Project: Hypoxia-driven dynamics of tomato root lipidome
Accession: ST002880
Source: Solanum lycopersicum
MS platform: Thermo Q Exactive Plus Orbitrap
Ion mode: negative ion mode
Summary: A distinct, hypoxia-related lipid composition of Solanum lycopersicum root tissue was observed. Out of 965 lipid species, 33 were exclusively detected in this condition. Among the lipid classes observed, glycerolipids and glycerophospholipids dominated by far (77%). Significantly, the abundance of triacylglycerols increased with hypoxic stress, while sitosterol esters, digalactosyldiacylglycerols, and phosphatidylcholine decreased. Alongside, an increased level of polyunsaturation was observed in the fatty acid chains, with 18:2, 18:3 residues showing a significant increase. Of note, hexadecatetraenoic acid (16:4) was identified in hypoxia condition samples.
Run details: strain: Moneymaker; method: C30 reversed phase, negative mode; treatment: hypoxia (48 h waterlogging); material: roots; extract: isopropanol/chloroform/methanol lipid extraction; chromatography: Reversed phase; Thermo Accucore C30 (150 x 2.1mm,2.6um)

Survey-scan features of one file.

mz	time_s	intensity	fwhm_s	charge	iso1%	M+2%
147.0652	1985	6.3e4	214	-	-	-
158.8921	1986	8.0e4	15	-	-	-
112.9805	1990	2.9e5	44	-	-	-
112.9975	1995	9.1e4	36	-	-	-
113.0227	1996	3.5e5	5	-	-	-
139.0058	1996	8.2e4	269	-	-	-
187.0605	1996	5.6e4	582	-	-	-
483.2117	1998	1.5e5	469	-	-	-
113.0236	1999	3.5e5	8	-	-	-
459.8866	2001	2.6e5	457	-	-	-
112.9445	2003	2.3e5	5	-	-	-
138.0185	2004	4.5e5	47	-	-	-
112.9805	2004	2.9e5	31	-	-	-
158.8921	2006	8.5e4	23	-	-	-
643.1790	2008	6.3e4	326	-	-	-
225.0613	2012	1.1e5	826	-	-	-
159.1017	2014	6.9e4	264	-	-	-
656.3389	2014	5.9e4	308	-	-	-
112.9803	2016	3.1e5	39	-	-	-
155.0340	2017	5.7e4	52	-	-	-
158.8920	2022	7.6e4	10	-	-	-
112.9920	2022	5.8e4	31	-	-	-
112.9810	2024	2.7e5	28	-	-	-
239.0672	2025	1.1e5	667	-	-	-
158.8921	2030	7.1e4	11	-	-	-
113.0230	2032	3.8e5	31	-	-	-
658.3362	2032	5.9e4	75	-	-	-
112.9896	2035	1.5e5	295	-	-	-
112.9462	2037	2.5e5	24	-	-	-
119.1065	2038	1.5e5	709	-	-	-
113.0229	2040	3.5e5	5	-	-	-
161.0446	2040	5.8e4	229	-	-	-
227.9816	2042	1.7e5	608	-	-	-
190.9998	2042	6.4e4	247	-	-	-
187.1333	2045	6.0e4	55	-	-	-
113.0231	2051	3.5e5	11	-	-	-
103.0387	2051	2.5e5	146	-	-	-
158.8921	2055	8.8e4	18	-	-	-
193.0347	2055	5.9e4	54	-	-	-
112.9809	2058	2.9e5	32	-	-	-
112.9449	2058	2.9e5	23	-	-	-
112.9977	2058	7.7e4	21	-	-	-
113.0228	2063	3.6e5	8	-	-	-
112.9723	2064	5.7e4	31	-	-	-
158.8921	2066	9.2e4	19	-	-	-
497.2523	2066	6.0e4	93	-	-	-
112.9809	2071	2.6e5	13	-	-	-
113.0227	2072	3.4e5	11	-	-	-
112.9976	2072	7.8e4	23	-	-	-
195.0850	2082	5.4e4	405	-	-	-
113.0228	2085	3.8e5	28	-	-	-
113.0241	2087	2.5e5	31	-	-	-
158.8921	2087	8.7e4	11	-	-	-
112.9803	2095	2.9e5	23	-	-	-
158.8921	2097	9.3e4	15	-	-	-
323.0476	2097	5.2e4	29	-	-	-
457.8921	2097	5.2e4	11	-	-	-
152.0343	2103	1.6e5	646	-	-	-
209.8333	2105	7.0e4	131	-	-	-
211.8457	2105	5.6e4	80	-	-	-
112.9459	2110	3.0e5	16	-	-	-
158.8921	2111	9.1e4	10	-	-	-
212.8452	2111	7.1e4	192	-	-	-
113.0236	2113	3.6e5	18	-	-	-
112.9884	2115	3.2e5	538	-	-	-
205.8392	2116	1.9e5	449	-	-	-
113.0594	2116	5.7e4	249	-	-	-
555.4982	2124	7.4e4	153	-	-	-
138.0185	2126	4.2e5	106	-	-	-
112.9803	2126	3.2e5	58	-	-	-
197.0814	2128	6.1e4	154	-	-	-
113.0233	2133	3.5e5	13	-	-	-
112.9875	2133	3.2e5	94	-	-	-
112.9725	2133	5.9e4	29	-	-	-
158.8921	2134	9.7e4	39	-	-	-
215.0094	2134	7.3e4	167	-	-	-
179.0554	2134	5.4e4	133	-	-	-
112.9451	2139	2.9e5	26	-	-	-
294.9505	2141	1.2e5	417	-	-	-
112.9808	2142	3.3e5	55	-	-	-
113.0241	2146	2.6e5	8	-	-	-
138.0185	2152	4.0e5	10	-	-	-
112.9809	2152	2.9e5	15	-	-	-
138.0185	2160	3.9e5	83	1	13	-
453.2262	2160	7.3e4	224	-	-	-
112.9975	2160	6.7e4	15	-	-	-
113.0229	2167	4.0e5	19	-	-	-
112.9800	2168	3.2e5	16	-	-	-
413.8967	2176	3.3e5	435	-	-	-
158.8922	2178	1.1e5	23	-	-	-
112.9460	2180	2.9e5	10	-	-	-
113.0239	2180	2.6e5	11	-	-	-
112.9802	2184	3.1e5	44	-	-	-
100.9447	2184	7.7e4	380	-	-	-
145.0496	2186	4.0e5	236	-	-	-
112.9447	2186	3.0e5	16	-	-	-
112.9976	2191	9.2e4	34	-	-	-
112.9727	2191	6.1e4	28	-	-	-
158.8921	2193	8.9e4	13	-	-	-
113.0240	2199	2.3e5	10	-	-	-
127.0025	2199	5.8e4	271	-	-	-
112.9977	2201	8.3e4	8	-	-	-
211.8458	2201	5.6e4	19	-	-	-
345.9093	2202	1.5e5	396	-	-	-
113.0229	2206	3.7e5	11	-	-	-
112.9908	2206	8.2e4	94	-	-	-
473.1827	2207	1.3e5	547	-	-	-
158.8921	2212	8.2e4	13	-	-	-
158.8921	2217	9.2e4	13	-	-	-
112.9976	2219	9.7e4	29	-	-	-
112.9931	2220	5.6e4	39	-	-	-
368.9618	2223	7.9e4	430	-	-	-
112.9445	2236	2.8e5	21	-	-	-
113.0234	2246	3.4e5	11	-	-	-
158.8921	2246	1.0e5	8	-	-	-
112.9919	2246	6.8e4	32	-	-	-
112.9976	2249	1.0e5	31	-	-	-
414.8973	2249	9.7e4	385	-	-	-
138.0185	2251	3.7e5	6	-	-	-
309.2075	2253	7.6e4	78	-	-	-
102.9554	2254	7.9e4	331	-	-	-
103.0387	2256	2.5e5	195	-	-	-
158.8921	2262	1.1e5	28	-	-	-
113.0238	2266	2.8e5	10	-	-	-
112.9459	2266	2.8e5	8	-	-	-
261.1345	2270	6.8e4	89	-	-	-
113.0227	2272	3.5e5	11	-	-	-
113.0241	2277	1.9e5	6	-	-	-
215.8681	2277	5.5e4	60	-	-	-
113.0228	2282	3.6e5	7	-	-	-
520.9105	2283	9.7e4	188	-	-	-
496.1892	2285	6.2e4	177	-	-	-
112.9450	2287	3.1e5	28	-	-	-
112.9975	2287	9.2e4	26	-	-	-
158.9901	2287	6.1e4	411	-	-	-
384.9355	2290	4.3e5	380	-	-	-
113.0234	2292	3.8e5	11	-	-	-
158.8921	2292	8.1e4	7	-	-	-
112.9896	2295	1.4e5	156	-	-	-
112.9978	2295	7.4e4	29	-	-	-
112.9805	2300	3.3e5	29	-	-	-
158.8921	2300	1.1e5	8	-	-	-
229.9370	2300	7.7e4	10	-	-	-
597.1890	2301	3.5e5	385	1	42	-
249.9781	2301	3.4e5	470	-	-	-
187.9412	2301	1.2e5	16	-	-	-
178.8876	2301	7.2e4	35	-	-	-
675.1446	2301	5.5e4	19	-	-	-
224.9990	2301	5.4e4	24	-	-	-
117.9351	2303	5.7e5	610	-	-	-
230.9314	2303	5.2e5	34	-	-	-
238.9321	2303	4.2e5	60	-	-	-
204.9399	2303	3.6e5	351	-	-	-
232.9298	2303	3.5e5	36	-	-	-
160.8917	2303	2.8e5	181	-	-	-
201.9403	2303	2.7e5	253	-	-	-
202.9391	2303	2.6e5	284	-	-	-
198.9412	2303	2.4e5	304	-	-	-
203.9404	2303	1.6e5	289	-	-	-
206.9420	2303	1.6e5	198	-	-	-
583.1366	2303	1.5e5	7	1	35	-
200.9396	2303	1.3e5	245	-	-	-
303.9138	2303	9.7e4	7	-	-	-
306.9194	2303	5.7e4	41	-	-	-
113.0228	2305	3.4e5	8	-	-	-
264.9346	2305	3.2e5	5	-	-	-
142.9278	2305	3.1e5	7	-	-	-
332.9222	2305	2.6e5	5	-	-	-
452.9232	2305	1.9e5	5	-	-	-
400.9096	2305	1.6e5	8	-	-	-
127.0365	2305	1.5e5	8	-	-	-
196.9464	2305	1.4e5	5	-	-	-
157.0108	2305	9.5e4	7	-	-	-
130.9564	2305	8.6e4	10	-	-	-
261.9142	2306	3.2e5	14	-	-	-
195.9915	2306	3.0e5	6	-	-	-
260.9163	2306	2.8e5	11	-	-	-
112.9445	2306	1.5e5	10	-	-	-
262.9118	2306	1.2e5	10	-	-	-
329.9019	2306	9.7e4	6	-	-	-
164.9466	2306	7.7e4	10	-	-	-
173.8950	2306	7.4e4	8	-	-	-
615.0753	2306	5.3e4	8	-	-	-
125.9276	2308	4.8e5	5	-	-	-
157.9000	2308	3.5e5	8	-	-	-
280.8983	2308	2.2e5	6	-	-	-
328.8105	2308	1.9e5	5	-	-	-
176.9125	2308	1.7e5	18	-	-	-
226.9625	2308	1.4e5	10	-	-	-
629.1270	2308	1.1e5	6	-	-	-
115.9138	2308	7.9e4	18	-	-	-
174.9333	2308	6.8e4	18	-	-	-
188.9491	2308	5.9e4	16	-	-	-
233.1028	2308	5.7e4	29	-	-	-
159.9779	2309	5.5e5	38	-	-	-
130.9278	2309	5.4e5	46	-	-	-
335.8563	2309	5.4e5	10	-	-	-
417.8760	2309	5.4e5	14	-	-	-
198.8638	2309	4.1e5	27	-	-	-
228.8535	2309	3.7e5	21	-	-	-
118.9351	2309	3.1e5	19	-	-	-
134.9206	2309	3.1e5	16	-	-	-
101.9228	2309	2.9e5	21	-	-	-
160.9782	2309	2.0e5	40	-	-	-
161.9176	2309	1.7e5	21	-	-	-
260.8437	2309	1.4e5	6	-	-	-
115.9405	2309	1.4e5	11	-	-	-
144.8649	2309	1.3e5	29	-	-	-
150.8885	2309	1.3e5	19	-	-	-
229.8538	2309	1.2e5	6	-	-	-
158.9091	2309	9.5e4	8	-	-	-
144.9272	2309	8.4e4	22	-	-	-
159.9819	2309	8.1e4	18	-	-	-
229.9058	2309	7.0e4	10	-	-	-
299.7766	2309	6.6e4	45	-	-	-
158.9230	2309	6.6e4	19	-	-	-
242.8234	2309	5.8e4	11	-	-	-
140.8988	2309	5.8e4	21	-	-	-
142.9796	2309	5.2e4	13	-	-	-
330.8571	2311	5.2e5	13	1	12	70
188.8870	2311	4.4e5	21	-	-	-
184.8891	2311	4.1e5	22	-	-	-
187.8881	2311	3.9e5	24	-	-	-
162.8925	2311	3.7e5	61	-	-	-
260.8991	2311	3.4e5	35	-	-	-
236.0827	2311	3.2e5	16	1	11	-
235.0848	2311	3.1e5	13	-	-	-
192.8898	2311	2.6e5	21	-	-	-
156.8939	2311	2.6e5	40	-	-	-
186.8874	2311	2.3e5	24	-	-	-
115.9151	2311	2.2e5	14	-	-	-
158.8921	2311	2.0e5	13	-	-	-
164.8946	2311	2.0e5	27	-	-	-
160.9901	2311	1.8e5	13	-	-	-
161.8931	2311	1.7e5	27	-	-	-
193.0376	2311	1.7e5	16	-	-	-
202.8568	2311	1.7e5	41	-	-	-
246.8237	2311	1.5e5	10	-	-	-
244.8230	2311	1.3e5	13	-	-	-
144.9162	2311	1.3e5	16	-	-	-
243.8241	2311	1.3e5	14	-	-	-
240.8250	2311	1.2e5	14	-	-	-
193.0275	2311	1.1e5	21	-	-	-
144.8967	2311	8.0e4	8	-	-	-
194.8826	2311	7.8e4	32	-	-	-
144.9587	2311	7.4e4	18	-	-	-
161.8847	2311	7.0e4	22	-	-	-
143.8979	2311	6.9e4	14	-	-	-
245.8242	2311	6.4e4	21	-	-	-
304.8660	2311	5.8e4	9	-	-	-
159.8929	2313	2.8e5	40	-	-	-
189.8883	2313	2.2e5	27	-	-	-
115.9596	2313	1.9e5	41	-	-	-
116.9680	2313	1.9e5	22	-	-	-
237.0802	2313	1.5e5	11	-	-	-
193.9307	2313	1.4e5	8	-	-	-
144.9784	2313	1.2e5	41	-	-	-
222.0305	2313	1.1e5	22	-	-	-
358.8264	2313	9.2e4	45	-	-	-
307.8810	2313	9.1e4	45	-	-	-
159.0392	2313	8.8e4	19	-	-	-
132.9716	2313	6.5e4	41	-	-	-
202.9284	2313	6.0e4	11	-	-	-
100.9649	2313	5.7e4	41	-	-	-
100.9287	2313	5.6e4	18	-	-	-
196.8783	2313	5.3e4	11	-	-	-
128.9273	2314	2.2e5	24	-	-	-
102.9306	2314	2.0e5	107	-	-	-
116.9315	2314	1.5e5	30	-	-	-
210.9160	2314	1.4e5	74	-	-	-
144.9283	2314	1.4e5	41	-	-	-
112.9979	2314	8.5e4	34	-	-	-
390.8706	2314	6.7e4	34	-	-	-
119.0337	2314	5.7e4	53	-	-	-
147.9201	2316	5.2e5	19	-	-	-
148.9178	2316	4.1e5	111	-	-	-
144.0655	2316	2.0e5	22	-	-	-
115.8801	2316	1.3e5	14	-	-	-
150.9901	2316	9.2e4	71	-	-	-
300.7844	2316	8.5e4	40	-	-	-
159.8838	2316	5.8e4	17	-	-	-
117.9312	2316	5.4e4	16	-	-	-
196.8848	2316	5.4e4	29	-	-	-
217.8535	2317	2.0e5	53	-	-	-
144.9792	2317	1.2e5	5	-	-	-
359.8267	2317	5.6e4	8	-	-	-
148.9380	2319	2.1e5	38	-	-	-
245.8487	2321	1.0e5	67	-	-	-
150.9335	2321	9.5e4	32	-	-	-
214.8589	2321	8.9e4	64	-	-	-
307.9046	2321	8.4e4	52	-	-	-
115.8784	2322	1.7e5	21	-	-	-
144.9163	2322	1.1e5	61	-	-	-
104.9276	2322	5.9e4	69	-	-	-
132.8720	2322	5.7e4	29	-	-	-
295.0065	2322	5.2e4	22	-	-	-
115.9154	2324	1.9e5	46	-	-	-
362.8758	2324	1.5e5	84	-	-	-
135.8937	2324	9.6e4	29	-	-	-
193.9307	2325	1.4e5	24	-	-	-
199.8826	2325	6.8e4	43	-	-	-
306.9065	2325	6.2e4	52	-	-	-
118.9314	2327	1.4e5	42	-	-	-
116.9691	2328	8.5e4	11	-	-	-
218.8524	2332	5.2e4	30	-	-	-
127.0389	2333	9.7e4	43	-	-	-
116.9319	2336	1.1e5	5	-	-	-
198.8847	2336	5.3e4	30	-	-	-
144.9175	2343	1.2e5	32	-	-	-
115.9159	2344	1.7e5	19	-	-	-
100.9246	2349	4.1e5	20	-	-	-
144.9286	2351	1.0e5	10	-	-	-
112.9978	2351	6.2e4	11	-	-	-
117.9237	2352	2.1e5	31	-	-	-
116.9237	2352	1.2e5	12	-	-	-
189.0075	2352	8.9e4	84	-	-	-
132.8990	2352	5.8e4	55	-	-	-
175.9586	2355	9.3e4	53	-	-	-
146.9222	2359	5.6e5	36	-	-	-
130.9278	2359	3.8e5	54	-	-	-
115.9153	2359	1.6e5	21	-	-	-
189.9308	2359	6.7e4	48	-	-	-
116.8865	2360	8.5e4	51	-	-	-
115.9604	2363	1.5e5	32	-	-	-
158.9813	2366	5.8e4	29	-	-	-
115.9151	2370	1.5e5	10	-	-	-
100.9246	2373	3.9e5	8	-	-	-
144.8663	2373	9.5e4	22	-	-	-
116.9314	2374	7.3e4	32	-	-	-
112.9883	2374	5.5e4	44	-	-	-
116.8862	2376	7.1e4	39	-	-	-
115.8796	2379	1.3e5	35	-	-	-
115.9159	2382	1.5e5	15	-	-	-
112.9978	2382	7.4e4	39	-	-	-
144.9776	2383	5.8e4	10	-	-	-
100.9246	2387	4.1e5	12	-	-	-
115.9153	2387	1.5e5	35	-	-	-
144.9163	2387	9.8e4	13	-	-	-
197.8074	2387	6.0e4	9	-	-	-
115.9607	2389	1.2e5	14	-	-	-
118.9314	2389	1.2e5	57	-	-	-
116.9311	2389	6.5e4	22	-	-	-
144.9166	2394	1.1e5	22	-	-	-
115.9595	2397	1.3e5	31	-	-	-
193.9307	2397	1.2e5	14	-	-	-
144.9283	2397	1.1e5	24	-	-	-
144.9788	2397	8.5e4	23	-	-	-
146.9222	2400	5.3e5	22	-	-	-
130.9278	2409	3.3e5	13	-	-	-
193.9308	2409	1.0e5	10	-	-	-
116.8864	2409	6.7e4	13	-	-	-
115.9152	2411	1.5e5	38	-	-	-
144.8658	2411	9.0e4	13	-	-	-
100.9246	2415	3.7e5	17	-	-	-
148.9380	2415	1.6e5	33	-	-	-
112.9978	2415	6.2e4	20	-	-	-
146.9220	2416	5.3e5	8	-	-	-
115.9159	2416	1.4e5	21	-	-	-
145.0859	2416	9.0e4	15	-	-	-
112.9802	2416	5.3e4	50	-	-	-
112.9883	2419	6.4e4	38	-	-	-
144.9795	2425	8.2e4	19	-	-	-
193.9307	2427	1.1e5	9	-	-	-
146.9221	2428	4.7e5	13	-	-	-
117.9178	2430	5.6e5	17	-	-	-
100.9246	2432	4.0e5	29	-	-	-
115.8795	2432	1.3e5	9	-	-	-
115.9159	2433	1.5e5	12	-	-	-
115.8780	2435	1.0e5	14	1	16	-
116.9316	2435	6.5e4	12	-	-	-
116.8853	2435	5.8e4	14	-	-	-
117.9178	2436	5.4e5	6	-	-	-
127.0389	2436	1.0e5	79	-	-	-
144.9775	2436	7.7e4	14	-	-	-
130.9278	2438	3.5e5	22	-	-	-
195.8103	2438	7.4e4	10	-	-	-
112.9883	2438	5.9e4	17	-	-	-
172.0971	2438	5.4e4	28	-	-	-
113.0231	2439	1.2e5	14	-	-	-
197.8073	2439	7.0e4	8	-	-	-
112.9977	2439	5.6e4	7	-	-	-
144.9166	2441	9.5e4	18	-	-	-
112.9801	2441	5.9e4	14	-	-	-
115.9608	2452	1.0e5	8	-	-	-
